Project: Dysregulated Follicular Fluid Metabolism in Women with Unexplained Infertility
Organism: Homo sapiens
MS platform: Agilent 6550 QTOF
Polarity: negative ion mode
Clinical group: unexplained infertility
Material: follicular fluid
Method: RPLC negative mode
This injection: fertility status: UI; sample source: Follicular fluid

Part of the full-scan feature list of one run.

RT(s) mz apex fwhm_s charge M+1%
894 165.8368 1.4e3 15 - -
898 901.0261 3.0e3 301 - -
898 209.0026 2.9e3 269 - -
898 919.0277 2.7e3 304 - -
898 174.9991 2.7e3 253 - -
898 975.0318 2.4e3 297 - -
902 865.0260 3.3e3 299 - -
902 885.0278 3.1e3 299 - -
902 911.0286 3.0e3 304 - -
902 923.0294 2.9e3 297 - -
904 128.9960 3.5e3 273 - -
904 845.0214 3.3e3 299 - -
904 602.5288 3.3e3 263 - -
904 915.0287 3.0e3 293 - -
904 937.0292 2.7e3 301 - -
904 935.0293 2.6e3 323 - -
905 877.0270 3.1e3 301 - -
905 999.0329 2.7e3 286 - -
906 943.0300 2.8e3 299 - -
914 165.0168 1.5e3 122 - -
917 839.0230 3.4e3 292 - -
917 210.8416 2.1e3 185 - -
920 157.8628 1.5e3 35 - -
924 811.0225 3.6e3 301 - -
924 973.0322 2.5e3 297 - -
924 158.9875 2.1e3 242 - -
924 840.5315 1.7e3 56 - -
924 381.2318 1.6e3 50 - -
924 120.9903 1.4e3 47 - -
928 809.0225 3.4e3 301 - -
928 955.0314 2.6e3 300 - -
935 260.7616 2.0e3 91 - -
935 345.0872 1.4e3 37 - -
939 188.9981 2.5e3 286 - -
939 418.0742 1.8e3 179 - -
940 150.8866 3.5e3 235 - -
940 883.0259 3.3e3 301 - -
940 965.0305 2.7e3 296 - -
941 791.0223 3.4e3 297 - -
941 987.0327 2.4e3 309 - -
945 272.7947 1.3e3 32 - -
949 133.0132 1.4e3 21 - -
958 266.8017 3.3e3 205 - -
958 887.0265 3.2e3 301 - -
958 629.5581 2.2e3 246 - -
958 367.1565 1.3e3 15 - -
958 202.8273 1.3e3 28 - -
961 238.9944 3.1e3 249 - -
961 941.0303 2.7e3 297 - -
961 981.0328 2.6e3 277 - -
965 983.0312 2.7e3 309 - -
965 266.7786 2.0e3 61 - -
965 140.9178 1.3e3 37 - -
969 212.9976 3.6e3 276 - -
969 873.0261 3.3e3 299 - -
969 971.0311 2.6e3 301 - -
969 379.0817 2.4e3 255 - -
972 853.0253 3.3e3 297 - -
972 320.7416 2.4e3 197 - -
974 931.0295 2.9e3 283 - -
974 997.0325 2.5e3 301 - -
974 239.0126 2.0e3 50 - -
974 223.0209 2.0e3 64 - -
974 318.7422 1.5e3 27 - -
974 326.7577 1.4e3 31 - -
978 821.0240 3.2e3 301 - -
978 949.0308 2.6e3 301 - -
978 195.0034 2.0e3 43 - -
981 322.7390 2.1e3 181 - -
984 843.0242 3.3e3 283 - -
984 909.0286 2.9e3 299 - -
984 917.0295 2.7e3 299 - -
984 173.0023 2.1e3 262 - -
988 855.0241 3.3e3 301 - -
988 176.9973 2.8e3 277 - -
988 959.0305 2.7e3 296 - -
988 184.9851 2.6e3 241 - -
994 168.9910 3.3e3 263 - -
994 206.9886 3.0e3 23 - -
998 164.9266 3.5e3 44 - -
998 228.8845 2.7e3 12 - -
998 138.9204 2.6e3 143 - -
998 140.9180 2.6e3 15 - -
998 112.9851 2.5e3 314 - -
998 157.8627 2.2e3 60 - -
998 314.7249 2.1e3 43 - -
998 204.8245 1.8e3 143 - -
998 120.9906 1.2e3 26 - -
1001 203.7983 3.0e3 44 - -
1001 165.8364 1.9e3 56 - -
1001 178.8322 1.4e3 22 - -
1005 116.9273 3.5e3 34 - -
1005 845.6289 2.9e3 31 1 53
1005 126.9040 2.3e3 22 - -
1006 822.5657 2.2e3 16 - -
1006 819.5462 1.7e3 26 - -
1006 846.5733 1.7e3 10 - -
1006 938.9364 1.5e3 10 - -
1006 821.6231 1.5e3 13 - -
1006 819.6139 1.5e3 10 - -
1009 840.5312 1.6e3 10 - -
1009 842.5396 1.3e3 11 - -
1011 638.9538 1.7e3 9 - -
1011 377.2559 1.0e3 13 - -
1015 528.3006 2.3e3 17 1 40
1015 290.9973 1.4e3 14 - -
1015 590.2563 1.3e3 16 - -
1015 255.2311 1.2e3 17 - -
1015 171.0198 8.9e2 17 - -
1015 614.2669 8.4e2 15 - -
1018 540.3301 3.2e3 19 - -
1018 588.2593 2.4e3 15 - -
1018 143.8867 2.4e3 34 - -
1018 564.3305 1.1e3 14 - -
1018 602.3014 1.1e3 16 - -
1018 640.2018 9.9e2 11 - -
1018 612.2597 9.1e2 12 - -
1018 166.9239 8.9e2 16 - -
1018 202.8272 8.5e2 18 - -
1018 202.8016 6.6e2 37 - -
1020 506.3239 3.2e3 17 1 28
1020 240.9905 1.2e3 16 - -
1020 179.8408 9.2e2 30 - -
1020 502.2710 8.8e2 13 - -
1020 154.0617 8.1e2 9 - -
1020 220.8531 5.2e2 24 - -
1025 108.9011 8.0e2 21 - -
1026 262.9916 6.9e2 9 - -
1026 302.9278 4.8e2 13 - -
1028 258.9992 6.6e2 10 - -
1028 263.0094 5.3e2 9 - -
1030 207.0019 7.4e2 12 - -
1030 304.9839 6.2e2 9 - -
1031 198.9536 1.2e3 28 - -
1031 384.9936 5.7e2 12 - -
1031 238.7938 4.0e2 15 - -
1032 139.0015 4.8e2 15 - -
1032 121.0288 4.6e2 32 - -
1035 169.0072 8.8e2 13 - -
1035 263.8511 6.5e2 24 - -
1035 164.9948 5.1e2 6 - -
1036 136.8621 1.9e3 47 - -
1036 212.9725 4.2e2 12 - -
1036 265.8477 4.1e2 10 - -
1037 171.8404 7.4e2 18 - -
1037 258.9197 5.3e2 11 - -
1038 137.0019 7.0e2 19 - -
1038 266.9869 6.7e2 12 - -
1038 267.0092 6.6e2 10 - -
1038 333.0035 5.3e2 12 - -
1038 322.9910 4.6e2 9 - -
1038 380.9816 4.2e2 9 - -
1038 145.0070 3.9e2 25 - -
1038 118.8998 2.9e2 11 - -
1039 229.0079 5.4e2 10 - -
1039 180.9225 4.1e2 9 - -
1040 182.9862 5.4e2 12 - -
1040 270.9825 4.9e2 11 - -
1040 367.0006 4.4e2 9 - -
1040 234.7991 4.2e2 25 - -
1041 155.9234 6.6e2 9 - -
1041 234.8981 5.8e2 8 - -
1041 232.7993 3.3e2 8 - -
1042 139.9535 1.0e3 12 - -
1042 202.9258 7.0e2 11 - -
1042 196.8912 5.6e2 9 - -
1042 318.9844 4.2e2 7 - -
1042 320.7425 3.2e2 11 - -
1043 148.8904 3.2e3 12 - -
1043 178.9235 1.5e3 17 - -
1043 194.8933 1.4e3 23 - -
1043 175.9291 8.9e2 15 - -
1043 191.8992 6.7e2 7 - -
1043 157.9128 4.8e2 7 - -
1043 138.8593 3.7e2 6 - -
1043 349.0002 3.5e2 8 - -
1044 176.9252 2.7e3 14 - -
1044 140.9505 2.6e3 18 - -
1044 131.9357 1.8e3 13 - -
1044 156.9203 1.7e3 16 - -
1044 133.9330 1.1e3 15 - -
1044 230.8618 1.1e3 21 - -
1044 252.9919 6.8e2 14 - -
1044 202.9224 6.4e2 13 - -
1046 190.8905 2.4e3 23 - -
1046 226.8671 2.3e3 15 - -
1046 178.8821 1.7e3 16 - -
1046 122.8930 6.6e2 74 - -
1046 186.9126 3.8e2 17 - -
1047 228.8638 2.2e3 22 - -
1047 176.8859 1.7e3 15 - -
1047 136.9132 1.3e3 22 - -
1047 180.8795 7.0e2 13 - -
1047 246.9252 5.4e2 27 - -
1047 159.8578 5.2e2 5 - -
1047 127.8690 4.2e2 24 - -
1047 246.9994 4.0e2 9 - -
1048 158.9187 2.9e3 34 - -
1048 180.9724 9.2e2 22 - -
1048 236.8958 8.5e2 13 - -
